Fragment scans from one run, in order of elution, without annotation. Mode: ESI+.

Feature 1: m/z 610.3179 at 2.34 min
# DOMINANT [>60%]
127.061, 155.059
# MAJOR [25-60%]
70.032, 171.055, 189.068, 268.115, 286.127, 610.318
# MINOR [5-25%]
86.029, 115.060, 129.077, 143.057, 156.062, 183.129, 187.053, 212.086, 226.102, 229.102, 250.104, 269.118, 286.163, 325.140, 343.151, 353.209, 456.239, 498.300, 535.285, 553.295

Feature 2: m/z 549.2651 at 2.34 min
# DOMINANT [>60%]
209.074, 226.102
# MAJOR [25-60%]
70.031, 115.059, 127.061, 129.077, 155.059, 171.055, 181.077, 198.105
# MINOR [5-25%]
86.029, 110.044, 120.054, 143.058, 156.060, 189.068, 212.122, 227.100, 229.102, 242.100, 244.113, 268.115, 286.127, 306.135, 323.160, 324.147, 325.145, 341.172

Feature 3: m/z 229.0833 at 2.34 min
# DOMINANT [>60%]
181.077, 183.071
# MAJOR [25-60%]
125.045
# MINOR [5-25%]
143.049, 153.078, 158.073, 182.079, 184.075
# TRACE [<5%]
70.031, 84.013, 115.026, 126.048, 130.039, 142.042, 144.055, 146.036, 156.057, 168.057

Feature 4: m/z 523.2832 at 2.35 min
# DOMINANT [>60%]
127.061, 153.079, 155.058, 171.055, 187.088, 210.106, 238.103, 420.254, 495.289, 523.285
# MAJOR [25-60%]
70.032, 86.029, 86.066, 96.051, 115.059, 120.054, 129.077, 143.057, 143.094, 183.128, 226.101, 244.114, 286.163, 357.167, 421.258, 448.249
# MINOR [5-25%]
189.068, 268.118

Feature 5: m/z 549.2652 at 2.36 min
# DOMINANT [>60%]
115.059, 127.061, 155.059, 171.055, 181.077, 209.074, 226.102
# MAJOR [25-60%]
70.031, 86.029, 129.076, 143.057, 189.067, 198.105
# MINOR [5-25%]
86.066, 110.044, 120.055, 143.094, 169.077, 182.080, 210.077, 227.098, 229.101, 268.116, 286.127, 306.133, 323.159, 324.146, 341.172

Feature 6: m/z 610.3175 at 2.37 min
# DOMINANT [>60%]
127.061, 155.058
# MAJOR [25-60%]
70.031, 171.055, 189.067, 229.103, 286.127, 610.318
# MINOR [5-25%]
86.029, 115.059, 128.065, 129.077, 143.058, 156.061, 159.055, 183.128, 187.053, 212.086, 212.123, 226.102, 250.104, 268.116, 269.115, 285.143, 286.164, 325.139, 456.240, 553.293

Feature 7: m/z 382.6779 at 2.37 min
# DOMINANT [>60%]
244.150
# MAJOR [25-60%]
70.031, 129.076, 147.089, 167.060, 195.057, 196.041, 217.116
# MINOR [5-25%]
84.013, 84.049, 86.065, 102.026, 115.060, 116.045, 120.054, 130.024, 130.061, 143.057, 143.094, 171.055, 178.030, 185.073, 213.069, 226.138, 245.113, 245.153, 259.060, 272.121

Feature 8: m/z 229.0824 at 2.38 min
# DOMINANT [>60%]
181.077, 183.071
# MAJOR [25-60%]
125.045
# MINOR [5-25%]
115.027, 153.079, 184.076
# TRACE [<5%]
70.031, 84.013, 142.042, 143.049, 146.038, 156.058, 158.073, 168.050, 182.065, 182.077, 229.079

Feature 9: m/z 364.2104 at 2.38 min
# DOMINANT [>60%]
129.077
# MAJOR [25-60%]
70.032, 84.049, 86.066, 127.061, 141.078, 155.059
# MINOR [5-25%]
72.047, 86.029, 110.043, 115.059, 120.054, 130.024, 139.063, 143.094, 148.037, 164.071, 167.062, 169.077, 169.112, 171.056, 173.070, 181.077, 183.128, 209.073, 211.090, 215.096, 226.102

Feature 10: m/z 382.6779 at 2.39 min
# DOMINANT [>60%]
244.150
# MAJOR [25-60%]
129.077, 147.089, 167.060, 195.057, 196.041, 217.116
# MINOR [5-25%]
70.031, 84.013, 84.049, 86.029, 102.025, 115.059, 120.054, 130.024, 130.061, 139.062, 143.095, 171.056, 178.029, 185.072, 213.068, 226.138, 245.114, 245.154, 259.061, 264.120, 272.122

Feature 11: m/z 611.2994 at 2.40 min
# DOMINANT [>60%]
127.061, 155.058
# MAJOR [25-60%]
70.032, 171.055, 189.067, 229.101, 286.128, 611.301
# MINOR [5-25%]
86.029, 115.059, 129.077, 132.039, 143.058, 143.093, 156.060, 183.129, 212.085, 226.101, 244.113, 268.116, 297.145, 297.182, 325.141, 382.200, 449.221, 479.253, 582.784, 583.285

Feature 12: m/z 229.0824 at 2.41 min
# DOMINANT [>60%]
183.071
# MINOR [5-25%]
115.027, 125.045, 181.076, 184.075, 229.081
# TRACE [<5%]
118.038, 142.041, 146.036, 153.079, 168.047, 182.066

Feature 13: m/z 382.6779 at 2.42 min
# DOMINANT [>60%]
244.150
# MAJOR [25-60%]
70.031, 129.077, 147.089, 167.060, 195.057, 196.041, 217.116
# MINOR [5-25%]
84.013, 84.049, 86.029, 86.065, 102.026, 115.059, 120.054, 130.060, 139.063, 143.058, 171.055, 178.029, 185.072, 213.068, 226.139, 245.112, 245.152, 259.061, 264.121, 272.122

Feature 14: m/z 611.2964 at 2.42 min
# DOMINANT [>60%]
127.060, 155.059
# MAJOR [25-60%]
70.032, 171.056, 189.068, 229.102, 268.115, 611.297
# MINOR [5-25%]
86.029, 115.059, 129.076, 143.057, 143.094, 156.062, 183.128, 187.051, 187.089, 212.085, 226.102, 244.115, 286.128, 325.139, 354.207, 382.200, 440.211, 449.220, 534.253, 583.287

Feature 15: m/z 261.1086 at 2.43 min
# DOMINANT [>60%]
120.054
# MINOR [5-25%]
70.031, 86.028, 98.946, 103.025, 110.043, 116.043, 121.058, 160.090, 170.047, 170.074, 187.103, 215.100
# TRACE [<5%]
68.015, 84.050, 91.024, 116.959, 129.078, 130.041, 132.057, 143.057, 146.037, 152.034, 158.073, 197.091, 261.108

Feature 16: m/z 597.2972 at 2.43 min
# DOMINANT [>60%]
127.060, 155.059
# MAJOR [25-60%]
70.032, 129.076, 171.055, 189.067, 597.299
# MINOR [5-25%]
86.029, 86.065, 115.060, 143.057, 143.094, 187.053, 187.088, 215.120, 226.102, 226.138, 242.098, 244.115, 268.115, 285.144, 286.161, 325.142, 510.228, 569.289, 594.322, 595.311, 595.792

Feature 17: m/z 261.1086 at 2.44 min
# DOMINANT [>60%]
120.054
# MINOR [5-25%]
86.028, 98.947, 103.025, 121.057, 160.090, 170.047, 170.075, 187.103
# TRACE [<5%]
68.016, 70.031, 84.049, 91.024, 110.044, 116.043, 116.959, 130.039, 146.037, 148.051, 151.026, 158.073, 215.101, 261.111

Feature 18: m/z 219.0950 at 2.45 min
# DOMINANT [>60%]
120.054
# MINOR [5-25%]
91.024, 98.946, 103.026, 113.007, 121.057, 128.033, 129.043, 146.072
# TRACE [<5%]
85.007, 105.041, 116.958, 118.037, 130.039, 131.023, 131.048, 174.072

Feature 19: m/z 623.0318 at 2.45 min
# DOMINANT [>60%]
540.003, 623.031
# MAJOR [25-60%]
477.985, 558.014
# MINOR [5-25%]
70.032, 86.028, 115.059, 127.061, 129.077, 155.058, 171.055, 189.067, 268.116, 269.923, 289.931, 331.944, 333.940, 351.951, 393.963, 413.970, 415.966, 455.982, 457.978, 475.989, 541.006
# TRACE [<5%]
291.927, 353.946, 373.956

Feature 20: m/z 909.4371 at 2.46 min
# DOMINANT [>60%]
553.259, 909.437
# MAJOR [25-60%]
286.127, 610.281
# MINOR [5-25%]
127.061, 155.059, 171.056, 189.067, 268.115, 287.130, 325.140, 357.169, 426.229, 454.222, 456.204, 554.262, 555.268, 567.273, 606.284, 611.288, 624.299, 625.302, 721.352
# TRACE [<5%]
143.095, 422.197, 739.327, 891.426, 906.435

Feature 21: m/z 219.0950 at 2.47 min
# DOMINANT [>60%]
120.054
# MINOR [5-25%]
91.024, 98.946, 103.025, 105.041, 113.007, 128.033, 146.073
# TRACE [<5%]
93.040, 104.030, 117.031, 118.038, 121.058, 129.044, 131.024

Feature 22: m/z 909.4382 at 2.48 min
# DOMINANT [>60%]
553.259, 909.435
# MAJOR [25-60%]
155.059, 189.067, 286.127, 610.284
# MINOR [5-25%]
86.029, 127.060, 171.055, 171.090, 172.088, 173.070, 187.050, 244.113, 268.116, 285.143, 287.130, 325.141, 357.171, 426.228, 454.223, 456.203, 554.259, 611.284, 624.300, 906.409, 906.454, 907.449

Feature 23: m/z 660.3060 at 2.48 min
# DOMINANT [>60%]
127.061, 155.059, 171.055, 472.213
# MAJOR [25-60%]
70.031, 86.029, 143.058, 187.088, 189.067, 268.116, 325.140, 444.218, 473.218, 660.299
# MINOR [5-25%]
86.066, 115.059, 120.054, 129.077, 188.085, 226.102, 229.114, 242.098, 244.113, 257.114, 285.142, 286.126, 375.159, 445.223

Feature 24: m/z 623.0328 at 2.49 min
# DOMINANT [>60%]
540.004, 623.031
# MAJOR [25-60%]
477.985, 558.014
# MINOR [5-25%]
70.032, 86.029, 115.059, 127.061, 129.077, 143.058, 155.058, 171.055, 189.067, 289.931, 331.943, 351.950, 353.946, 393.963, 413.970, 415.965, 455.982, 457.977, 475.990, 541.005
# TRACE [<5%]
226.102, 242.099, 268.116, 290.914

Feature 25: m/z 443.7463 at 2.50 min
# DOMINANT [>60%]
129.077, 143.094, 155.059, 171.055, 358.690
# MAJOR [25-60%]
70.032, 84.049, 86.029, 86.065, 127.061, 143.057, 169.112, 272.147, 359.192
# MINOR [5-25%]
120.055, 159.055, 171.091, 177.066, 197.109, 242.097, 244.149, 257.149, 301.174, 312.163, 329.174, 370.200, 420.230, 427.224

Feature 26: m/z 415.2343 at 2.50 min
# DOMINANT [>60%]
86.029, 129.077, 143.094, 171.055
# MAJOR [25-60%]
70.032, 86.066, 120.054, 127.061, 143.058, 155.058, 189.067, 358.691
# MINOR [5-25%]
84.050, 110.043, 115.059, 132.041, 171.092, 177.078, 183.130, 200.121, 214.104, 226.101, 242.098, 257.147, 314.170, 330.178, 370.199, 399.265

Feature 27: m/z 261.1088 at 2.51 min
# DOMINANT [>60%]
120.054
# MAJOR [25-60%]
170.048
# MINOR [5-25%]
68.016, 86.029, 98.946, 103.025, 107.020, 110.043, 114.028, 121.058, 136.051, 169.039, 170.073, 171.051, 190.102, 233.112, 261.109
# TRACE [<5%]
70.033, 84.049, 91.023, 116.957, 119.023, 121.039, 126.017, 129.077, 131.023, 141.042, 160.091

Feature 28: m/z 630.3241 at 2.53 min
# DOMINANT [>60%]
244.114
# MINOR [5-25%]
70.031, 129.076, 147.053, 171.055, 217.102, 227.086, 240.118, 245.116, 369.184, 387.195, 391.190, 630.324
# TRACE [<5%]
120.054, 127.061, 130.025, 155.059, 183.129, 197.110, 222.107, 226.102, 312.180, 318.154, 337.178, 359.198, 411.253, 484.251, 627.368

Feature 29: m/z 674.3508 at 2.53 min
# DOMINANT [>60%]
244.114
# MINOR [5-25%]
70.031, 127.061, 147.053, 155.059, 171.055, 177.081, 187.088, 189.067, 233.113, 245.116, 261.109, 268.152, 372.216, 504.241, 505.245, 560.272
# TRACE [<5%]
86.029, 120.054, 143.057, 143.093, 183.129, 205.078, 226.102, 227.086, 407.186, 496.273, 506.239

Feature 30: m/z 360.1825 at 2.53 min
# DOMINANT [>60%]
263.124
# MAJOR [25-60%]
70.032
# MINOR [5-25%]
84.050, 86.029, 86.065, 98.030, 116.044, 120.054, 126.029, 127.061, 129.076, 166.065, 167.061, 168.044, 184.077, 201.068, 217.117, 264.127, 360.182
# TRACE [<5%]
71.035, 110.043, 133.072, 143.095, 155.058, 171.055, 195.093, 212.075, 243.082

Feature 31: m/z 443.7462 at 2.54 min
# DOMINANT [>60%]
127.061, 129.076, 132.040, 143.094, 155.058, 358.691
# MAJOR [25-60%]
70.031, 86.029, 86.065, 120.053, 143.057, 169.112, 171.055, 189.069
# MINOR [5-25%]
84.049, 115.059, 141.078, 171.092, 177.066, 183.129, 226.103, 226.137, 242.099, 254.136, 359.192, 360.188, 370.200, 420.229

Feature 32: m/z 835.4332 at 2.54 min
# DOMINANT [>60%]
835.434
# MAJOR [25-60%]
511.248
# MINOR [5-25%]
127.061, 155.058, 171.055, 189.068, 244.114, 268.115, 286.127, 414.192, 422.232, 454.225, 493.272, 512.250, 550.295, 568.271, 569.273, 832.394
# TRACE [<5%]
183.130, 212.086, 226.102, 283.127, 325.142, 325.176, 394.237, 553.295, 592.311, 833.392

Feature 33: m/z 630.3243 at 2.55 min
# DOMINANT [>60%]
244.114
# MINOR [5-25%]
70.032, 120.054, 129.077, 147.053, 169.112, 183.129, 197.110, 211.126, 217.101, 227.086, 240.119, 245.117, 312.180, 318.155, 369.184, 387.195, 391.191, 411.253, 627.370, 630.324
# TRACE [<5%]
127.061, 155.059, 171.055, 199.090, 294.169, 310.201, 628.371

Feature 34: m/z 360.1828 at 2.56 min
# DOMINANT [>60%]
263.125
# MAJOR [25-60%]
70.032, 217.116
# MINOR [5-25%]
86.066, 98.031, 116.044, 120.054, 126.029, 129.077, 166.065, 184.077, 264.128, 360.183
# TRACE [<5%]
71.035, 84.049, 86.029, 110.043, 121.057, 127.061, 167.061, 167.096, 168.044, 169.055, 171.055, 195.093, 201.069, 218.118, 245.112

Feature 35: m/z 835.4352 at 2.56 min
# DOMINANT [>60%]
835.435
# MAJOR [25-60%]
511.248
# MINOR [5-25%]
127.061, 155.059, 244.114, 268.116, 286.128, 325.140, 414.193, 422.233, 454.225, 512.252, 550.293, 553.297, 568.271
# TRACE [<5%]
171.055, 189.067, 325.175, 357.169, 380.186, 394.237, 455.228, 493.240, 493.271, 569.274, 592.307, 760.402, 832.394

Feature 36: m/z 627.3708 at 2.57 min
# DOMINANT [>60%]
244.114
# MINOR [5-25%]
70.031, 127.061, 129.077, 147.053, 155.059, 169.113, 171.055, 183.129, 197.110, 211.126, 217.101, 227.087, 240.119, 245.116, 294.169, 310.202, 312.181, 318.155, 369.184, 387.195, 391.190, 411.254, 412.257, 624.035, 627.370
# TRACE [<5%]
120.054, 393.242

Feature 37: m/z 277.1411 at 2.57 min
# DOMINANT [>60%]
107.021, 136.051
# MINOR [5-25%]
86.065, 91.024, 114.063, 119.022, 120.054, 121.038, 137.054, 171.092, 204.120
# TRACE [<5%]
70.031, 72.012, 84.048, 98.946, 108.024, 114.014, 126.065, 129.076, 135.042, 141.078, 145.041, 148.052, 161.059, 162.070, 232.118, 249.145

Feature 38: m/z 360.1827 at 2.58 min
# DOMINANT [>60%]
70.031, 263.125
# MAJOR [25-60%]
120.054, 217.116
# MINOR [5-25%]
84.050, 86.066, 98.030, 116.043, 126.029, 129.076, 166.065, 218.120, 264.127, 360.183
# TRACE [<5%]
71.034, 110.043, 115.059, 117.047, 121.057, 127.060, 143.094, 155.058, 167.061, 167.096, 169.054, 171.055, 195.093, 245.112

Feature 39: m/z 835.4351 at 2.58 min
# DOMINANT [>60%]
835.434
# MAJOR [25-60%]
511.249
# MINOR [5-25%]
127.061, 155.058, 171.055, 189.067, 244.115, 268.116, 286.129, 325.141, 380.185, 414.192, 454.224, 455.228, 456.238, 512.251, 553.297, 554.299, 568.272, 610.321
# TRACE [<5%]
183.129, 187.088, 212.086, 357.168, 422.232, 493.239, 493.269, 550.259

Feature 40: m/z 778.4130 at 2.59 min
# DOMINANT [>60%]
454.225, 778.412
# MAJOR [25-60%]
155.058, 511.249
# MINOR [5-25%]
70.032, 127.061, 171.055, 187.088, 189.067, 226.102, 244.114, 268.116, 286.128, 325.140, 325.176, 357.168, 394.238, 422.234, 455.228, 512.250, 592.308
# TRACE [<5%]
183.129, 242.098, 250.139, 404.211, 456.236, 493.237, 626.314

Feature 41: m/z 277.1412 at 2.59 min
# DOMINANT [>60%]
107.021, 136.051
# MINOR [5-25%]
70.032, 84.049, 86.066, 91.024, 98.946, 110.043, 114.064, 119.022, 120.054, 121.038, 129.077, 137.054, 171.092, 204.119
# TRACE [<5%]
103.026, 108.025, 114.013, 118.037, 126.066, 135.042, 143.093, 147.020, 147.052, 148.053, 183.128, 232.116

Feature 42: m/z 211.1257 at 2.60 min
# DOMINANT [>60%]
154.051
# MAJOR [25-60%]
70.032, 138.103, 183.129, 211.126
# MINOR [5-25%]
86.066, 98.030, 114.064, 127.060, 153.043, 155.056, 155.131
# TRACE [<5%]
110.033, 111.999, 125.044, 126.052, 137.046, 139.106, 166.102, 194.098

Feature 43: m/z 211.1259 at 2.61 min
# DOMINANT [>60%]
154.051
# MAJOR [25-60%]
70.032, 98.031, 138.103, 183.129, 211.126
# MINOR [5-25%]
86.065, 114.064, 153.043, 155.057, 155.132, 194.098
# TRACE [<5%]
110.032, 111.999, 113.043, 125.045, 126.053, 127.061, 137.046, 139.107, 166.101, 185.050

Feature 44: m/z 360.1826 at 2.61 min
# DOMINANT [>60%]
70.031, 120.054, 217.116, 263.125
# MAJOR [25-60%]
116.044
# MINOR [5-25%]
71.035, 84.049, 86.066, 98.030, 110.043, 115.059, 121.056, 126.029, 127.061, 129.077, 147.032, 155.058, 169.055, 171.055, 183.130, 213.108, 218.119, 230.123, 245.111, 264.127, 309.168, 360.181
# TRACE [<5%]
143.058

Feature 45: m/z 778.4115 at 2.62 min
# DOMINANT [>60%]
778.411
# MAJOR [25-60%]
155.059, 454.224, 511.247
# MINOR [5-25%]
70.032, 127.061, 129.077, 171.056, 183.130, 187.088, 189.067, 226.103, 244.114, 268.115, 285.143, 286.128, 325.140, 325.176, 357.169, 394.238, 414.192, 418.176, 419.173, 422.234, 455.228, 512.251, 568.271, 592.308

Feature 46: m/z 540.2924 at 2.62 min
# DOMINANT [>60%]
171.055, 242.098
# MAJOR [25-60%]
86.029, 120.054, 127.061, 129.077, 143.057, 143.094, 155.058, 157.075, 185.072, 189.068, 284.147, 327.191
# MINOR [5-25%]
70.032, 86.065, 115.059, 132.040, 172.059, 177.081, 183.128, 211.125, 226.138, 256.151, 328.195, 355.187, 363.191, 442.723

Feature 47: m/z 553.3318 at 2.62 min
# DOMINANT [>60%]
244.114
# MAJOR [25-60%]
211.126, 215.121
# MINOR [5-25%]
70.032, 86.029, 120.054, 127.060, 143.057, 143.094, 147.053, 155.058, 169.112, 171.055, 183.129, 212.128, 227.086, 245.117, 272.147, 385.200, 553.332
# TRACE [<5%]
86.065, 115.059, 129.076, 130.024, 189.068, 242.098, 310.202, 386.203

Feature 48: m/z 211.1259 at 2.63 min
# DOMINANT [>60%]
154.051
# MAJOR [25-60%]
70.031, 98.031, 138.103, 183.129, 211.126
# MINOR [5-25%]
86.065, 114.064, 126.053, 137.046, 153.043, 155.055, 155.131, 194.098
# TRACE [<5%]
110.032, 112.000, 113.043, 127.061, 139.106, 166.100, 209.110

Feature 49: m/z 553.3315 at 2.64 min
# DOMINANT [>60%]
244.114
# MAJOR [25-60%]
211.126, 215.122
# MINOR [5-25%]
70.031, 86.029, 86.066, 115.059, 120.054, 127.061, 129.076, 132.040, 143.057, 143.094, 147.053, 155.059, 169.112, 171.055, 183.129, 189.067, 197.109, 212.127, 227.086, 245.116, 272.147, 385.200, 553.332
# TRACE [<5%]
130.024, 226.102

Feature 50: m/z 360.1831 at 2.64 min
# DOMINANT [>60%]
70.031, 120.054, 217.116
# MAJOR [25-60%]
116.043, 263.124
# MINOR [5-25%]
71.035, 84.050, 86.029, 86.065, 103.025, 110.043, 121.057, 127.060, 129.076, 136.053, 143.056, 143.094, 147.031, 148.052, 155.058, 169.054, 171.055, 183.128, 218.118, 245.112, 264.128, 268.112, 360.186

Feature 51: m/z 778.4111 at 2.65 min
# DOMINANT [>60%]
778.412
# MAJOR [25-60%]
127.061, 155.059, 511.248
# MINOR [5-25%]
70.031, 115.059, 129.077, 171.055, 183.128, 187.089, 189.067, 226.102, 244.114, 268.116, 268.151, 283.128, 286.128, 325.140, 357.168, 414.193, 415.193, 454.225, 493.237, 496.275, 512.250, 568.271, 582.785, 775.377

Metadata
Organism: Bacillus sp.
Instrument: impact HD
Preparation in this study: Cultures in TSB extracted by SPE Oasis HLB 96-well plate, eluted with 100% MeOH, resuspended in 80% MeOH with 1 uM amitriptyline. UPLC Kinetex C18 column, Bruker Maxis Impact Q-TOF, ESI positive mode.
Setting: human skin isolate
Material: culture extract of skin isolate
Extract: SPE HLB, 100% MeOH elution
Medium: TSB
Dataset: Human Skin Microbiome Isolates
